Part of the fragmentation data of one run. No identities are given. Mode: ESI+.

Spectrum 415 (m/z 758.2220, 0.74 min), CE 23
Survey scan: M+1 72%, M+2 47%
# m/z (Th) | Abundance
80.9479 | 5
149.0453 | 14
167.0556 | 9
221.0846 | 17
225.0433 | 12
239.0951 | 15
267.1763 | 4
281.0507 | 24
295.1046 | 7
299.0617 | 100
313.1135 | 4
341.0181 | 8
355.0699 | 39
359.0281 | 34
415.0373 | 41
429.0884 | 62
503.1069 | 50
517.6866 | 4
693.5599 | 4

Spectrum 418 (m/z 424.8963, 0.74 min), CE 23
# m/z (Th) | Abundance
96.0402 | 51
202.0658 | 100

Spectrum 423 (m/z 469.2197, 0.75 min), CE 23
# m/z (Th) | Abundance
60.9870 | 28
155.0673 | 28
165.1248 | 25
166.8190 | 30
388.8273 | 30
469.2208 | 100

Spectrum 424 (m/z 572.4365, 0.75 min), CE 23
# m/z (Th) | Abundance
61.9539 | 88
65.9751 | 82
152.0636 | 100
342.4181 | 99
416.0104 | 90
458.3434 | 80

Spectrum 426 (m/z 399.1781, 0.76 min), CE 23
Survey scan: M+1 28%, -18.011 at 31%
# m/z (Th) | Abundance
190.1552 | 3
220.1674 | 3
221.9946 | 2
264.8474 | 2
399.1777 | 100

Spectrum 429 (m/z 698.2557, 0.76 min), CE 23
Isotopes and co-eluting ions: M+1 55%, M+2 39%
# m/z (Th) | Abundance
74.0027 | 56
77.0524 | 56
140.8895 | 61
221.0849 | 89
225.0442 | 54
239.0947 | 81
295.1032 | 100
303.1796 | 69
369.1199 | 90

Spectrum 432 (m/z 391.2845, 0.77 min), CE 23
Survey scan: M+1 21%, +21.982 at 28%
# m/z (Th) | Abundance
72.9119 | 86
87.0992 | 100
167.8874 | 96
194.0016 | 90

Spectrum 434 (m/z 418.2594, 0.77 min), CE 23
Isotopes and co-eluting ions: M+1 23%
# m/z (Th) | Abundance
51.2168 | 93
74.1772 | 100
180.6103 | 99

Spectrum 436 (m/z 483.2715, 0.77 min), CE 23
# m/z (Th) | Abundance
52.9477 | 65
66.9954 | 90
227.8384 | 74
366.9812 | 72
399.0516 | 69
409.2542 | 72
481.7024 | 100

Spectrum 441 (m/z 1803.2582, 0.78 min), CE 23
# m/z (Th) | Abundance
199.7280 | 70
231.8031 | 94
283.0520 | 91
306.5012 | 100
318.7555 | 83
694.2724 | 84
1431.1437 | 84

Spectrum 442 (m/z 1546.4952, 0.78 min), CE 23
# m/z (Th) | Abundance
152.5900 | 75
202.0657 | 100
242.3848 | 70
305.5058 | 64
438.4032 | 65
445.4029 | 70

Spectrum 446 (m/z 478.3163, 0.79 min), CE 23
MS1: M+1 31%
# m/z (Th) | Abundance
53.5474 | 79
55.4167 | 82
57.3571 | 75
66.7937 | 71
82.4726 | 72
87.4911 | 84
112.4804 | 78
116.9024 | 70
127.4972 | 89
197.1898 | 76
272.6380 | 88
351.5041 | 85
400.6487 | 100
437.6263 | 92

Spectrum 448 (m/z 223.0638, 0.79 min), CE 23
# m/z (Th) | Abundance
89.8769 | 14
180.8454 | 14
223.0632 | 100

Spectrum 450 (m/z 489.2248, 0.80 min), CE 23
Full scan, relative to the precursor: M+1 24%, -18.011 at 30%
# m/z (Th) | Abundance
69.9814 | 8
157.9097 | 8
204.9453 | 8
310.2559 | 8
364.0046 | 8
400.9852 | 9
418.9954 | 14
448.7281 | 8
489.2254 | 100

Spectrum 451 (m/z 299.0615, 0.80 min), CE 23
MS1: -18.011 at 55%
# m/z (Th) | Abundance
61.9214 | 100
246.8863 | 96
261.0677 | 96

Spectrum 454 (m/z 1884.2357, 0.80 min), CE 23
# m/z (Th) | Abundance
215.4381 | 91
228.7722 | 84
229.4595 | 74
281.4475 | 77
401.8621 | 100

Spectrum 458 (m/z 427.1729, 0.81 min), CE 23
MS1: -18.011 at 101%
# m/z (Th) | Abundance
72.9290 | 19
235.9157 | 20
357.3317 | 23
395.7258 | 20
427.1717 | 100

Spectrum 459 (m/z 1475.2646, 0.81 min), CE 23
# m/z (Th) | Abundance
284.0967 | 81
321.6827 | 100
392.8976 | 91
468.7204 | 91
705.4149 | 93

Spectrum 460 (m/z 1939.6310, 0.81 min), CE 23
# m/z (Th) | Abundance
154.6378 | 97
159.0433 | 88
221.8418 | 92
360.9724 | 100
718.5458 | 84

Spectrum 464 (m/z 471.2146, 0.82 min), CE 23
# m/z (Th) | Abundance
202.0656 | 39
217.8109 | 22
388.2076 | 25
471.2143 | 100

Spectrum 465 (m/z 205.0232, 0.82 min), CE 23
# m/z (Th) | Abundance
78.0079 | 12
88.9786 | 14
125.9899 | 11
155.1050 | 11
177.2028 | 11
205.0231 | 100

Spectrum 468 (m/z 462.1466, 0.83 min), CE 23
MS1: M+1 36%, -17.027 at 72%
# m/z (Th) | Abundance
50.9723 | 100
118.9841 | 97
127.0916 | 93
213.2331 | 95

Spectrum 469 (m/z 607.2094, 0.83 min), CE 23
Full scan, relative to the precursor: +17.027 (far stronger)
# m/z (Th) | Abundance
81.9102 | 71
89.8681 | 76
95.9653 | 84
159.8367 | 86
165.8262 | 100

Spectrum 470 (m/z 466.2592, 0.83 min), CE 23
# m/z (Th) | Abundance
88.9780 | 85
121.9719 | 79
129.8410 | 100
175.0810 | 79
176.8239 | 75
228.9370 | 91
268.9012 | 74
285.1917 | 86
300.9221 | 99
414.7799 | 89

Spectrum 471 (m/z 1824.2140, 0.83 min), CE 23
# m/z (Th) | Abundance
207.9490 | 87
214.3145 | 81
247.4491 | 88
991.5190 | 84
1405.7965 | 100
1742.4279 | 89

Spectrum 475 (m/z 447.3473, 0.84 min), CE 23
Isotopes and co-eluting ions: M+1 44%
# m/z (Th) | Abundance
103.0733 | 95
111.9823 | 100
236.9222 | 97
306.9674 | 94
343.8481 | 95
354.0790 | 89
418.8270 | 91

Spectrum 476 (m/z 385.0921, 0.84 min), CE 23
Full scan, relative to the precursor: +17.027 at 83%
# m/z (Th) | Abundance
61.0168 | 10
110.8623 | 11
149.1702 | 11
272.8483 | 12
385.0914 | 100

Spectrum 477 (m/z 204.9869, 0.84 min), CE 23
# m/z (Th) | Abundance
88.9783 | 22
123.0736 | 10
176.9921 | 10
204.9873 | 100

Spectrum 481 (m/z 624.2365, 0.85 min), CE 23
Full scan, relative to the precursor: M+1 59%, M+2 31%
# m/z (Th) | Abundance
166.2079 | 90
221.0836 | 100
239.0941 | 99
295.1035 | 89
499.8456 | 88

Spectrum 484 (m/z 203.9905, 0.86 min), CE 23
# m/z (Th) | Abundance
56.0538 | 19
70.9758 | 19
77.9018 | 18
143.1432 | 17
203.9901 | 100

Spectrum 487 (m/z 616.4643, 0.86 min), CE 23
# m/z (Th) | Abundance
103.9924 | 100
193.9541 | 74
274.0161 | 84
286.2656 | 76
291.1021 | 93
297.3637 | 80
598.6875 | 79

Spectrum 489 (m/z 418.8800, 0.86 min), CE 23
# m/z (Th) | Abundance
53.9942 | 66
145.8657 | 67
172.0164 | 70
203.0696 | 62
228.9333 | 100
228.9488 | 56

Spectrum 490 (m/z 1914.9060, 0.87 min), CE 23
# m/z (Th) | Abundance
156.3963 | 79
226.8685 | 79
414.7314 | 85
559.6585 | 88
637.1613 | 99
693.8130 | 100
749.3332 | 87
765.0792 | 84
1142.3213 | 85

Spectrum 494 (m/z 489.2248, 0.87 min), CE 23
# m/z (Th) | Abundance
78.9320 | 68
159.8187 | 100
169.8746 | 64
196.1952 | 59
197.1248 | 79
255.2880 | 68
350.0365 | 78
430.3068 | 69
442.2503 | 76

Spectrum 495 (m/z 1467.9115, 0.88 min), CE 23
# m/z (Th) | Abundance
153.0681 | 84
359.7987 | 94
417.6986 | 97
481.5752 | 91
502.9643 | 98
570.2789 | 91
854.1451 | 100
994.5353 | 96
1061.9031 | 92

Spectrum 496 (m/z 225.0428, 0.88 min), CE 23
# m/z (Th) | Abundance
201.8939 | 28
225.0428 | 100

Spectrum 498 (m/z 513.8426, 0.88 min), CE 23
# m/z (Th) | Abundance
57.6728 | 87
63.5066 | 77
76.0300 | 78
89.2182 | 100
101.2331 | 87
138.9097 | 74
235.5869 | 73
263.5881 | 90
400.9265 | 99

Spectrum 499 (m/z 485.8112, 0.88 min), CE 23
# m/z (Th) | Abundance
54.2499 | 88
64.2133 | 92
67.3490 | 98
73.7032 | 90
78.7337 | 86
95.0659 | 89
104.0928 | 86
105.8596 | 82
110.4709 | 99
160.7027 | 98
165.5192 | 100
196.3753 | 95

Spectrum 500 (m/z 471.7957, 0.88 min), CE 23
# m/z (Th) | Abundance
125.0755 | 45
167.1408 | 47
177.1902 | 44
202.0658 | 77
202.0889 | 100
300.8601 | 50
400.8313 | 53

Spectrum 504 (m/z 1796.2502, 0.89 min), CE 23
# m/z (Th) | Abundance
152.9219 | 88
196.7373 | 87
211.5407 | 81
240.5175 | 87
275.5797 | 85
300.4794 | 100
322.6166 | 82
528.5295 | 93
592.2155 | 86
802.8914 | 96

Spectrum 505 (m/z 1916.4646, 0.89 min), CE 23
# m/z (Th) | Abundance
161.2108 | 73
249.0728 | 88
256.0760 | 72
300.2657 | 74
434.1491 | 76
553.4928 | 96
598.3334 | 83
605.3563 | 68
833.7145 | 74
1116.3865 | 100

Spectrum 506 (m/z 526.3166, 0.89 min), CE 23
# m/z (Th) | Abundance
78.0868 | 66
96.9385 | 62
187.0692 | 63
202.0657 | 100
273.9888 | 56
276.0896 | 64
300.7948 | 57
396.0334 | 57
432.8904 | 60

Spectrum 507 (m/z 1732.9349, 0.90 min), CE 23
# m/z (Th) | Abundance
191.3266 | 83
203.4670 | 88
246.5836 | 88
251.5178 | 74
432.7066 | 75
498.2579 | 79
536.1089 | 86
612.6442 | 100
1203.6770 | 88

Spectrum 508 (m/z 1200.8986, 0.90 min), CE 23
# m/z (Th) | Abundance
128.9852 | 93
152.0472 | 96
439.3573 | 100
474.2799 | 99

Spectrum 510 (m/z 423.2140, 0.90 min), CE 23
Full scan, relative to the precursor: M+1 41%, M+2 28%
# m/z (Th) | Abundance
59.0319 | 8
174.0454 | 9
306.1388 | 8
308.8876 | 8
312.1921 | 8
374.2442 | 10
397.1935 | 10
423.2150 | 100

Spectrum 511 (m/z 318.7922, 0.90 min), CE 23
# m/z (Th) | Abundance
71.9787 | 60
87.8957 | 63
132.1500 | 75
147.9442 | 59
149.9222 | 65
169.9805 | 62
184.9598 | 61
184.9707 | 60
187.1157 | 60
202.0657 | 100
295.0614 | 66
303.0272 | 59

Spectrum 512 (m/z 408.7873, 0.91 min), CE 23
# m/z (Th) | Abundance
108.9747 | 97
192.8753 | 79
318.7913 | 100

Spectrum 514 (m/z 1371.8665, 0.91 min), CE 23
# m/z (Th) | Abundance
249.7600 | 84
507.4875 | 95
565.2522 | 100
604.1504 | 89
801.5035 | 96
978.5197 | 96

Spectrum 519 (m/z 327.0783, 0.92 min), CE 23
# m/z (Th) | Abundance
69.0726 | 19
129.9864 | 18
157.8697 | 19
286.1168 | 21
308.7600 | 20
327.0774 | 100

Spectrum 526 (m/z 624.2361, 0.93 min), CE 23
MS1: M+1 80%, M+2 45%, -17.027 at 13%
# m/z (Th) | Abundance
108.0429 | 100
192.9796 | 91
199.8280 | 91
204.9266 | 82
300.3089 | 84
312.6819 | 85
372.6514 | 89
452.9070 | 98
465.4759 | 84
505.4526 | 85

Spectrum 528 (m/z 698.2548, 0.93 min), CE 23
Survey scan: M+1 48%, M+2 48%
# m/z (Th) | Abundance
221.0855 | 100
369.1225 | 100
605.6334 | 90

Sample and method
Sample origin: Homo sapiens
Acquired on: Thermo Orbitrap Exploris 240
Preparation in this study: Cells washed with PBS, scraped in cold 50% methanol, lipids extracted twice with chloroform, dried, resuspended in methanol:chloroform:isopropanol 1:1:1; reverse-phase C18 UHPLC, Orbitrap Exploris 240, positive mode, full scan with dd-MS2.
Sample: material: cultured fibroblast cells; treatment: HCMV infection (TB40/E-GFP); time: 48 hours post infection; strain: HFF-hTERT fibroblasts; chromatography: Reversed phase; Phenomenex Kinetex C18 (100 x 2.1mm,2.6um)
Study: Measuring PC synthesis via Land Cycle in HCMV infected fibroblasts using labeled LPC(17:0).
